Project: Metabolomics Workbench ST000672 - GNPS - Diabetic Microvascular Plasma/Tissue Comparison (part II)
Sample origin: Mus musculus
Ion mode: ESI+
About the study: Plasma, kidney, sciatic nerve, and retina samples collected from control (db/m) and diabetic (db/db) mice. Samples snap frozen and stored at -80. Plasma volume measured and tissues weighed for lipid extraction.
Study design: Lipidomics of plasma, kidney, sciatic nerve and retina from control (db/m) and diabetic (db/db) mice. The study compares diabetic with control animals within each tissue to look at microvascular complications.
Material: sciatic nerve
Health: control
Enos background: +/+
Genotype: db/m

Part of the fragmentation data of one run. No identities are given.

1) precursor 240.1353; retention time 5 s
73.0283:9 84.0796:10 85.0371:33 88.1110:4 127.0814:100 139.0805:7 149.0165:12 153.0907:8 154.0762:5 155.1100:6 164.0726:4 177.0941:4 180.0675:6 180.9701:30 195.1198:14 198.0780:8 198.1173:15 198.1435:11 198.9803:4 222.1540:4 223.1060:16 223.1439:15

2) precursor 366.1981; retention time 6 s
88.1138:33 180.0738:3 181.0631:5 201.0457:11 223.1035:7 279.0946:100 279.1830:5 282.1883:8 306.1609:5 324.2017:3 331.2507:4 348.2822:4 349.2934:4

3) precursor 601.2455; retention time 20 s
89.0566:31 133.0805:54 155.0634:65 173.0725:47 177.1027:39 217.0961:73 390.1662:42 415.2368:62 416.2385:95 433.1869:56 473.1775:32 566.2568:47 584.2733:100

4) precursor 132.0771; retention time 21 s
58.0650:9 72.0822:5 74.0585:6 86.0692:3 86.0937:92 90.0525:36 90.0902:10 100.1104:3 114.1256:6 115.0697:4 115.0831:6 132.0736:100

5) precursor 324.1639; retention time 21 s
160.0370:1 182.1137:1 193.1334:18 219.1074:2 236.1382:42 236.1634:4 241.0451:2 241.9857:6 242.0058:2 242.0532:4 242.1057:3 253.1663:2 262.9838:2 263.9859:7 264.0487:1 264.1176:1 264.1321:3 266.1703:2 282.1822:2 307.1851:4 324.1669:100

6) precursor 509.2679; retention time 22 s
104.9929:8 262.9822:61 344.9859:100 426.9861:14

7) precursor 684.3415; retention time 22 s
155.0662:2 217.1079:7 355.0620:3 389.1800:3 427.0880:2 429.0802:5 433.2057:10 433.2450:2 438.1340:2 520.3144:2 561.2828:2 586.2948:3 602.2532:4 605.2600:2 605.2785:6 623.9630:5 624.0248:3 624.2575:6 649.3077:22 667.2902:2 667.3368:9 684.3370:100

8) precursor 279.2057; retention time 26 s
98.9764:100 123.1170:8 149.0241:23 158.9972:57 159.0335:50 173.0539:3 201.0456:18 205.0878:3 206.1186:22 219.0180:9 219.0541:15 219.0904:10 279.2072:67

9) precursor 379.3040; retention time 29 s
88.1170:34 112.9323:8 116.0557:7 154.9330:15 164.0234:7 196.9496:14 196.9595:8 198.9574:18 214.9558:100 236.1445:20 253.1652:12 256.9662:39 257.0038:37 258.9474:39 258.9737:44 275.0146:24 280.0994:9 292.2046:26 295.2168:19 318.9738:7 361.2138:7 362.2461:96

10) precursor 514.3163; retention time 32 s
83.0871:1 100.1134:12 119.0873:5 135.0805:1 139.1254:1 281.1359:1 415.2130:12 512.6931:1 514.3175:100

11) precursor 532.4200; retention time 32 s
140.1450:12 157.1705:100 515.3599:4 532.4219:96

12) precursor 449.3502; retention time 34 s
74.0986:12 292.2021:1 376.2614:12 449.3501:100
